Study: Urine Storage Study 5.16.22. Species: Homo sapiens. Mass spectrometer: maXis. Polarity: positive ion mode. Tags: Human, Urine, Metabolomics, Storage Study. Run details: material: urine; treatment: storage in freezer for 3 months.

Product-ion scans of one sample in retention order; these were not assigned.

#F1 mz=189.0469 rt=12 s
m/z | RelativeIntensity
---: | ---:
119.030 | 100
101.019 | 97
137.041 | 97
147.025 | 41
83.008 | 34
129.013 | 28
111.014 | 22
102.021 | 16
85.024 | 15
120.030 | 14

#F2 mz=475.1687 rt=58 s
m/z | RelativeIntensity
---: | ---:
287.100 | 100
211.058 | 23
288.104 | 15
270.073 | 6
136.061 | 3

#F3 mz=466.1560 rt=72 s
m/z | RelativeIntensity
---: | ---:
287.100 | 100
288.103 | 15
270.075 | 12
123.052 | 5
169.059 | 3

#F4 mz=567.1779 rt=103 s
m/z | RelativeIntensity
---: | ---:
303.074 | 100
277.086 | 61
259.076 | 49
287.101 | 39
304.077 | 21
130.049 | 18
567.174 | 11
344.126 | 11
270.076 | 8
278.095 | 8

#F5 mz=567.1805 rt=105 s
m/z | RelativeIntensity
---: | ---:
303.074 | 100
277.086 | 59
259.076 | 37
287.102 | 35
304.074 | 20
130.051 | 14
260.081 | 13
344.131 | 8
567.173 | 7
479.190 | 7

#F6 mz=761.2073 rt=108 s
m/z | RelativeIntensity
---: | ---:
287.100 | 100
309.081 | 20
288.101 | 12
232.983 | 6
289.104 | 3

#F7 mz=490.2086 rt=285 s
m/z | RelativeIntensity
---: | ---:
199.021 | 100
313.213 | 57
331.223 | 27
217.033 | 19
229.085 | 13
314.218 | 13
112.076 | 11
197.060 | 8
181.010 | 8
255.212 | 8

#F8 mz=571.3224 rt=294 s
m/z | RelativeIntensity
---: | ---:
299.237 | 100
300.241 | 25
281.228 | 23
317.247 | 17
257.227 | 9
318.254 | 7
271.242 | 6
282.229 | 6
255.209 | 5
111.080 | 5

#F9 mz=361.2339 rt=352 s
m/z | RelativeIntensity
---: | ---:
359.241 | 100
361.237 | 46

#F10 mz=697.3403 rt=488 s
m/z | RelativeIntensity
---: | ---:
581.241 | 100
637.305 | 60
659.289 | 43
525.177 | 39
582.245 | 31
638.312 | 28
393.092 | 17
660.301 | 12
337.025 | 11
583.248 | 10

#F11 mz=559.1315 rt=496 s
m/z | RelativeIntensity
---: | ---:
559.131 | 100
357.068 | 6
225.042 | 4
223.064 | 4
287.006 | 3
301.060 | 3
358.069 | 3
224.065 | 2
283.052 | 2
299.059 | 2

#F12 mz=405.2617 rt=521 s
m/z | RelativeIntensity
---: | ---:
405.262 | 100
293.132 | 11

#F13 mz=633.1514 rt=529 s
m/z | RelativeIntensity
---: | ---:
633.150 | 100
357.072 | 7
356.075 | 6
358.069 | 4
355.068 | 3
299.059 | 3
223.064 | 3
285.011 | 3
225.044 | 2
373.101 | 2

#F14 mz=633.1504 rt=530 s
m/z | RelativeIntensity
---: | ---:
633.151 | 100
357.068 | 7
355.071 | 4
356.071 | 4
287.007 | 3
223.063 | 3
299.063 | 3
358.067 | 3
300.062 | 2
301.059 | 2

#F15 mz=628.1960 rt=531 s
m/z | RelativeIntensity
---: | ---:
355.070 | 100
223.064 | 61
299.061 | 51
285.010 | 40
356.072 | 36
225.044 | 30
359.028 | 27
357.067 | 24
371.101 | 21
266.999 | 16

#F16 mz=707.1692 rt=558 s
m/z | RelativeIntensity
---: | ---:
707.168 | 100
357.068 | 6
356.072 | 4
223.064 | 4
355.068 | 4
299.061 | 4
361.027 | 3
301.060 | 3
431.090 | 2
300.064 | 2

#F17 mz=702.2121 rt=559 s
m/z | RelativeIntensity
---: | ---:
355.069 | 100
299.061 | 47
223.063 | 47
359.028 | 45
356.069 | 38
429.087 | 30
285.009 | 28
371.102 | 27
357.067 | 19
341.016 | 15

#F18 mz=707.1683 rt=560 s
m/z | RelativeIntensity
---: | ---:
707.169 | 100
357.073 | 10
223.063 | 7
356.070 | 5
299.063 | 4
359.030 | 3
329.156 | 3
355.072 | 3
224.062 | 3
301.060 | 3

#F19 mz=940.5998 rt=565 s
m/z | RelativeIntensity
---: | ---:
940.601 | 100
528.304 | 4
416.180 | 4
937.577 | 4
529.306 | 3
417.181 | 3
938.593 | 2
219.176 | 2
471.246 | 2
472.239 | 2

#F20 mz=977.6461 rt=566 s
m/z | RelativeIntensity
---: | ---:
527.299 | 100
471.239 | 85
415.177 | 69
581.237 | 46
528.304 | 34
637.301 | 31
693.361 | 25
472.245 | 25
416.179 | 25
675.350 | 23

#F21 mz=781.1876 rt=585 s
m/z | RelativeIntensity
---: | ---:
781.188 | 100
356.071 | 15
355.072 | 13
357.071 | 11
223.064 | 8
299.064 | 5
358.069 | 5
360.030 | 4
371.099 | 4
285.010 | 4

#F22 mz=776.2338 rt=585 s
m/z | RelativeIntensity
---: | ---:
355.070 | 100
299.061 | 49
359.028 | 35
223.062 | 31
356.071 | 29
371.100 | 29
357.069 | 21
429.091 | 21
285.010 | 15
281.051 | 15

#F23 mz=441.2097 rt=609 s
m/z | RelativeIntensity
---: | ---:
123.042 | 100
133.086 | 97
137.058 | 76
193.085 | 76
121.064 | 72
165.091 | 70
237.110 | 70
181.082 | 58
267.122 | 57
309.126 | 55

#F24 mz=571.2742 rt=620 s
m/z | RelativeIntensity
---: | ---:
197.078 | 100
133.086 | 96
123.041 | 93
179.064 | 69
223.090 | 65
137.061 | 63
123.082 | 56
237.115 | 53
181.083 | 51
267.120 | 50

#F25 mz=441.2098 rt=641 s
m/z | RelativeIntensity
---: | ---:
123.043 | 100
121.064 | 86
237.111 | 56
133.084 | 54
251.127 | 47
439.223 | 42
209.083 | 41
281.110 | 40
179.067 | 38
221.117 | 37

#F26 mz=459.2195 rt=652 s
m/z | RelativeIntensity
---: | ---:
457.350 | 100
123.041 | 13
181.083 | 13
197.074 | 9
209.080 | 6
193.085 | 6
271.114 | 6
267.122 | 6

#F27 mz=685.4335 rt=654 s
m/z | RelativeIntensity
---: | ---:
685.435 | 100
123.041 | 2
137.056 | 1
209.078 | 1
195.101 | 1
609.387 | 1
181.083 | 1
253.105 | 1
113.057 | 1
683.596 | 1

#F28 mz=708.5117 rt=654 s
m/z | RelativeIntensity
---: | ---:
551.328 | 100
607.388 | 98
663.454 | 92
495.266 | 76
608.394 | 50
664.455 | 44
552.330 | 37
496.269 | 19
708.510 | 16
439.198 | 14

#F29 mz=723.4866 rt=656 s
m/z | RelativeIntensity
---: | ---:
685.436 | 100
686.440 | 34
551.329 | 30
495.266 | 26
607.391 | 26
663.454 | 18
552.332 | 11
608.394 | 11
664.458 | 10
496.269 | 9

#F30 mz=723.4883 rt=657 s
m/z | RelativeIntensity
---: | ---:
685.438 | 100
686.440 | 31
551.330 | 21
607.393 | 20
495.267 | 20
663.454 | 12
608.395 | 8
552.333 | 7
496.273 | 6
664.457 | 5

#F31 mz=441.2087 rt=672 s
m/z | RelativeIntensity
---: | ---:
237.113 | 100
123.040 | 77
197.080 | 67
439.239 | 59
221.112 | 51
267.125 | 43
295.155 | 40
165.056 | 37
209.079 | 36
181.085 | 35

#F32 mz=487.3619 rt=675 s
m/z | RelativeIntensity
---: | ---:
487.360 | 100
255.118 | 8
209.080 | 7
295.150 | 5
195.101 | 4
73.029 | 4
181.084 | 4
265.145 | 4

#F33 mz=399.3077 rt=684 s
m/z | RelativeIntensity
---: | ---:
399.309 | 100
209.075 | 12
123.043 | 8
121.060 | 6
197.081 | 5
397.191 | 5

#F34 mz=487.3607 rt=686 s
m/z | RelativeIntensity
---: | ---:
487.359 | 100
123.040 | 18
137.056 | 8
181.085 | 5
209.115 | 5
336.184 | 4
252.131 | 4
329.146 | 4

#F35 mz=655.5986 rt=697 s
m/z | RelativeIntensity
---: | ---:
655.599 | 100
123.042 | 7
181.084 | 6
133.086 | 5
205.084 | 5
279.121 | 5
337.202 | 5
209.078 | 4
467.240 | 4
197.077 | 4

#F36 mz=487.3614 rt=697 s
m/z | RelativeIntensity
---: | ---:
487.360 | 100
123.041 | 16
197.083 | 8
209.075 | 7
121.064 | 7
193.079 | 6
237.111 | 5

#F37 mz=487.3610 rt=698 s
m/z | RelativeIntensity
---: | ---:
487.361 | 100
123.044 | 8
237.114 | 7
181.081 | 5
221.118 | 5
197.081 | 4
121.061 | 4
267.125 | 4
249.112 | 4
121.101 | 4

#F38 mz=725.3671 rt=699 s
m/z | RelativeIntensity
---: | ---:
685.435 | 100
123.042 | 49
209.078 | 41
195.099 | 38
686.427 | 33
311.146 | 24
723.386 | 24
253.144 | 23
197.075 | 22
237.078 | 19

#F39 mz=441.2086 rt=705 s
m/z | RelativeIntensity
---: | ---:
181.084 | 100
121.065 | 71
209.078 | 67
295.152 | 58
89.061 | 57
255.118 | 57
223.093 | 54
237.107 | 41
123.040 | 40
439.234 | 39

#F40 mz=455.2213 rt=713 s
m/z | RelativeIntensity
---: | ---:
123.042 | 100
197.079 | 69
193.082 | 65
237.108 | 46
163.071 | 43
251.118 | 38
195.098 | 38
267.117 | 35
249.112 | 33
453.250 | 32

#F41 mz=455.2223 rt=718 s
m/z | RelativeIntensity
---: | ---:
123.040 | 100
209.077 | 47
181.082 | 45
210.083 | 36
265.107 | 36
453.322 | 35
193.083 | 33
253.144 | 33
163.076 | 31
197.080 | 28

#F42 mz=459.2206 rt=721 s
m/z | RelativeIntensity
---: | ---:
457.349 | 100
197.079 | 20
123.042 | 18
181.085 | 9
237.110 | 8
223.095 | 8
457.285 | 8
183.065 | 7
269.138 | 7
457.250 | 6
